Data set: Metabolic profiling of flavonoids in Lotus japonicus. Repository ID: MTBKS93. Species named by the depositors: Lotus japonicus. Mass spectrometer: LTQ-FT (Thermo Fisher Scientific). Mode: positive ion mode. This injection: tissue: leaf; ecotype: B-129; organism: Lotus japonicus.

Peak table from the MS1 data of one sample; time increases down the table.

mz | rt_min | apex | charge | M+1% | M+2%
271.1891 | 36.79 | 7.7e5 | - | - | -
294.2653 | 36.79 | 3.6e5 | - | - | -
580.1646 | 36.80 | 1.5e5 | - | - | -
294.2650 | 36.97 | 3.3e5 | - | - | -
810.4202 | 37.04 | 2.0e5 | 2 | 89 | -
294.2651 | 37.05 | 3.5e5 | - | - | -
637.2742 | 37.32 | 1.5e5 | 1 | 28 | -
266.2337 | 37.33 | 2.7e5 | - | - | -
675.1937 | 37.33 | 1.4e5 | 1 | 34 | -
721.2381 | 37.35 | 4.0e5 | 1 | 39 | 9
1123.6876 | 37.36 | 1.6e5 | 1 | 64 | -
294.2651 | 37.42 | 3.5e5 | 1 | 16 | -
271.1889 | 37.45 | 6.1e5 | - | - | -
271.1890 | 37.58 | 5.7e5 | - | - | -
349.0910 | 37.58 | 1.8e5 | 1 | 12 | -
327.1087 | 37.59 | 1.5e6 | 1 | 16 | 2
675.1941 | 37.59 | 2.2e5 | 1 | 29 | 5
266.2337 | 37.64 | 3.1e5 | - | - | -
420.6452 | 37.67 | 1.5e5 | 2 | 39 | -
841.2817 | 37.68 | 5.3e6 | 1 | 42 | 13
294.2652 | 37.68 | 3.6e5 | 1 | 16 | -
420.6418 | 37.68 | 2.4e5 | 2 | 43 | -
863.2660 | 37.70 | 7.1e5 | 1 | 40 | 11
266.2337 | 37.70 | 3.1e5 | 1 | 12 | -
271.1889 | 37.73 | 7.5e5 | - | - | -
294.2650 | 37.82 | 3.2e5 | - | - | -
294.2650 | 37.99 | 3.3e5 | - | - | -
294.2650 | 38.17 | 3.2e5 | 1 | 16 | -
294.2650 | 38.32 | 3.2e5 | - | - | -
533.2230 | 38.35 | 1.5e5 | 1 | 19 | -
511.2408 | 38.37 | 2.2e5 | 1 | 22 | -
266.2336 | 38.46 | 2.7e5 | - | - | -
294.2650 | 38.50 | 3.3e5 | 1 | 15 | -
884.2881 | 38.60 | 3.2e5 | 1 | 42 | 12
635.2584 | 38.63 | 2.5e5 | 1 | 27 | 5
271.1890 | 38.68 | 4.8e5 | - | - | -
281.0667 | 38.69 | 1.6e5 | - | - | -
720.1312 | 38.71 | 2.4e5 | 2 | 87 | -
667.3012 | 38.73 | 4.5e5 | 1 | 35 | 7
580.1006 | 38.73 | 1.7e5 | 2 | 55 | -
583.1092 | 38.73 | 1.6e5 | 1 | 27 | -
294.2651 | 38.74 | 3.3e5 | - | - | -
589.1947 | 38.80 | 1.0e6 | 1 | 30 | 4
271.1890 | 38.80 | 5.4e5 | - | - | -
624.2324 | 38.80 | 2.2e5 | 1 | 34 | 8
629.1881 | 38.80 | 1.6e5 | 1 | 30 | 5
519.2096 | 38.91 | 1.2e6 | 1 | 25 | 2
271.1890 | 38.91 | 6.1e5 | 1 | 14 | -
536.2367 | 38.93 | 3.5e5 | 1 | 24 | -
541.1922 | 38.93 | 3.3e5 | 1 | 26 | 3
294.2651 | 38.97 | 3.1e5 | 1 | 15 | -
271.1890 | 38.99 | 6.4e5 | 1 | 14 | -
853.2825 | 38.99 | 2.3e5 | 1 | 47 | 13
926.2822 | 38.99 | 1.8e5 | 1 | 47 | -
635.2585 | 39.05 | 5.6e5 | 1 | 28 | 5
657.2409 | 39.05 | 2.0e5 | 1 | 27 | 5
652.2853 | 39.06 | 2.7e5 | 1 | 28 | 5
373.2239 | 39.08 | 2.3e5 | 1 | 18 | -
578.1537 | 39.11 | 7.4e5 | 1 | 27 | 3
858.2157 | 39.11 | 2.9e5 | 1 | 37 | 12
863.1713 | 39.13 | 1.9e5 | 1 | 36 | 11
623.0414 | 39.13 | 1.6e5 | 1 | 27 | 54
720.1316 | 39.14 | 1.8e5 | 2 | 75 | -
583.1093 | 39.16 | 3.9e5 | 1 | 27 | 3
580.1009 | 39.16 | 1.7e5 | 2 | 48 | -
667.3016 | 39.22 | 2.3e5 | 1 | 32 | 6
271.1890 | 39.26 | 7.2e5 | - | - | -
536.2667 | 39.30 | 3.4e5 | 1 | 23 | 5
294.2651 | 39.33 | 3.0e5 | - | - | -
266.2337 | 39.36 | 3.3e5 | - | - | -
271.1890 | 39.39 | 7.8e5 | 1 | 13 | 1
865.3522 | 39.40 | 1.9e5 | - | - | -
778.6168 | 39.43 | 1.7e5 | - | - | -
973.3959 | 39.43 | 1.5e5 | - | - | -
294.2652 | 39.45 | 3.8e5 | 1 | 19 | -
778.9171 | 39.45 | 1.4e5 | - | - | -
271.1890 | 39.46 | 7.6e5 | - | - | -
865.0182 | 39.46 | 2.3e5 | - | - | -
266.2337 | 39.48 | 3.4e5 | - | - | -
865.1296 | 39.48 | 2.7e5 | - | - | -
973.1455 | 39.48 | 2.5e5 | - | - | -
973.2707 | 39.48 | 2.1e5 | - | - | -
864.9067 | 39.48 | 1.5e5 | 3 | 157 | -
778.8169 | 39.50 | 1.8e5 | - | - | -
973.0202 | 39.51 | 2.2e5 | - | - | -
778.7167 | 39.51 | 1.9e5 | - | - | -
294.2651 | 39.54 | 3.8e5 | 1 | 16 | -
972.8949 | 39.56 | 1.7e5 | - | - | -
294.2651 | 39.67 | 3.8e5 | - | - | -
266.2337 | 39.67 | 3.1e5 | - | - | -
294.2650 | 39.88 | 3.4e5 | 1 | 16 | -
294.2651 | 39.93 | 3.1e5 | - | - | -
534.2507 | 39.94 | 2.3e5 | 1 | 23 | 5
609.2767 | 39.94 | 1.3e5 | - | - | -
627.2892 | 39.96 | 9.3e5 | 1 | 29 | 5
649.2714 | 39.96 | 5.0e5 | 1 | 29 | 5
644.3161 | 39.96 | 4.0e5 | 1 | 28 | 5
266.2336 | 40.10 | 2.7e5 | - | - | -
997.3187 | 40.13 | 5.6e5 | 1 | 46 | 12
294.2650 | 40.14 | 3.2e5 | 1 | 16 | -
